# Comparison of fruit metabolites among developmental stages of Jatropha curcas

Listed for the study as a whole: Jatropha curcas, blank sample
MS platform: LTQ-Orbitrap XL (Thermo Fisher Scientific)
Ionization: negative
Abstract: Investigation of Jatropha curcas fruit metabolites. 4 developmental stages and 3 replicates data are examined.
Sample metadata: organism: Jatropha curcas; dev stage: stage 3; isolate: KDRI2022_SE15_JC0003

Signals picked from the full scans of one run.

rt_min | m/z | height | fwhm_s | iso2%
4.87 | 883.518 | 9.7e4 | 8 | -
4.87 | 426.918 | 8.2e4 | 16 | -
4.87 | 715.382 | 8.1e4 | 10 | -
4.87 | 829.363 | 7.8e4 | 13 | -
4.87 | 947.339 | 7.6e4 | 11 | -
4.87 | 643.894 | 7.6e4 | 8 | -
4.87 | 882.853 | 7.3e4 | 8 | -
4.87 | 929.845 | 7.1e4 | 10 | -
4.87 | 989.333 | 7.0e4 | 11 | -
4.87 | 900.350 | 7.0e4 | 10 | -
4.89 | 729.879 | 6.6e5 | 14 | -
4.89 | 558.909 | 6.3e5 | 14 | -
4.89 | 390.934 | 4.7e5 | 18 | -
4.89 | 728.879 | 4.3e5 | 14 | -
4.89 | 502.418 | 3.5e5 | 13 | 15
4.89 | 559.909 | 3.3e5 | 18 | -
4.89 | 276.953 | 3.2e5 | 18 | -
4.89 | 843.859 | 2.8e5 | 13 | -
4.89 | 558.409 | 2.7e5 | 11 | -
4.89 | 244.964 | 2.3e5 | 16 | -
4.89 | 773.871 | 2.3e5 | 14 | -
4.89 | 786.869 | 2.2e5 | 14 | -
4.89 | 700.884 | 2.0e5 | 14 | -
4.89 | 759.873 | 2.0e5 | 13 | -
4.89 | 816.863 | 2.0e5 | 14 | -
4.89 | 959.338 | 1.7e5 | 11 | -
4.89 | 644.894 | 1.5e5 | 11 | -
4.89 | 900.849 | 1.5e5 | 13 | -
4.89 | 1015.830 | 1.5e5 | 13 | -
4.89 | 561.906 | 1.4e5 | 11 | -
4.89 | 659.891 | 1.4e5 | 13 | -
4.89 | 529.914 | 1.2e5 | 10 | -
4.89 | 886.852 | 1.1e5 | 11 | -
4.89 | 807.532 | 1.1e5 | 8 | -
4.89 | 816.363 | 1.0e5 | 11 | -
4.89 | 806.866 | 9.6e4 | 13 | -
4.89 | 540.898 | 9.3e4 | 14 | -
4.89 | 600.901 | 9.1e4 | 14 | -
4.89 | 958.507 | 9.1e4 | 8 | -
4.89 | 961.338 | 9.1e4 | 13 | -
4.89 | 1003.331 | 8.6e4 | 16 | -
4.89 | 790.367 | 8.3e4 | 15 | -
4.89 | 814.864 | 7.7e4 | 11 | -
4.89 | 944.342 | 7.6e4 | 13 | -
4.89 | 960.173 | 7.5e4 | 10 | -
4.89 | 904.846 | 6.7e4 | 16 | -
4.89 | 933.840 | 6.7e4 | 11 | -
4.92 | 588.901 | 7.9e5 | 16 | 26
4.92 | 616.896 | 6.8e5 | 16 | -
4.92 | 303.911 | 5.5e5 | 10 | -
4.92 | 672.889 | 4.2e5 | 14 | -
4.92 | 417.892 | 3.9e5 | 13 | 26
4.92 | 501.419 | 3.2e5 | 14 | -
4.92 | 545.410 | 2.3e5 | 14 | -
4.92 | 531.871 | 2.1e5 | 11 | 38
4.92 | 544.412 | 2.1e5 | 14 | -
4.92 | 960.837 | 2.1e5 | 13 | -
4.92 | 557.909 | 2.1e5 | 13 | -
4.92 | 957.839 | 1.8e5 | 11 | -
4.92 | 132.981 | 1.7e5 | 21 | -
4.92 | 601.402 | 1.6e5 | 14 | -
4.92 | 516.896 | 1.6e5 | 10 | -
4.92 | 588.403 | 1.5e5 | 13 | -
4.92 | 358.944 | 1.3e5 | 14 | -
4.92 | 189.931 | 1.2e5 | 12 | -
4.92 | 920.846 | 1.1e5 | 11 | -
4.92 | 487.422 | 1.1e5 | 13 | -
4.92 | 872.855 | 1.1e5 | 11 | -
4.92 | 486.921 | 1.1e5 | 13 | -
4.92 | 1074.821 | 9.2e4 | 11 | -
4.92 | 272.951 | 8.3e4 | 15 | -
4.92 | 305.909 | 7.5e4 | 11 | -
4.92 | 617.857 | 7.5e4 | 11 | -
4.92 | 768.871 | 7.3e4 | 8 | -
4.92 | 245.964 | 7.0e4 | 11 | -
4.92 | 619.855 | 6.7e4 | 10 | -
4.95 | 102.989 | 1.8e5 | 23 | -
4.95 | 402.916 | 1.4e5 | 13 | -
4.95 | 114.989 | 7.0e4 | 23 | -
4.98 | 288.936 | 1.1e5 | 10 | -
5.00 | 332.942 | 7.4e5 | 12 | 74
5.00 | 562.898 | 3.1e5 | 25 | -
5.00 | 450.916 | 1.8e5 | 25 | -
5.00 | 322.941 | 1.6e5 | 9 | -
5.00 | 750.025 | 1.2e5 | 9 | -
5.00 | 752.022 | 1.2e5 | 7 | -
5.00 | 449.920 | 9.0e4 | 7 | -
5.00 | 333.942 | 8.5e4 | 14 | -
5.00 | 504.895 | 6.9e4 | 12 | -
5.03 | 636.045 | 2.1e5 | 12 | 76
5.03 | 765.185 | 1.4e5 | 12 | -
5.03 | 148.950 | 1.3e5 | 10 | -
5.03 | 336.936 | 1.2e5 | 18 | -
5.03 | 508.902 | 1.1e5 | 11 | -
5.03 | 304.909 | 8.9e4 | 14 | -
5.03 | 989.305 | 7.1e4 | 10 | -
5.09 | 265.970 | 7.3e4 | 16 | -
5.12 | 1049.287 | 1.3e5 | 16 | 78
5.12 | 190.928 | 9.2e4 | 19 | -
5.12 | 174.956 | 9.0e4 | 22 | -
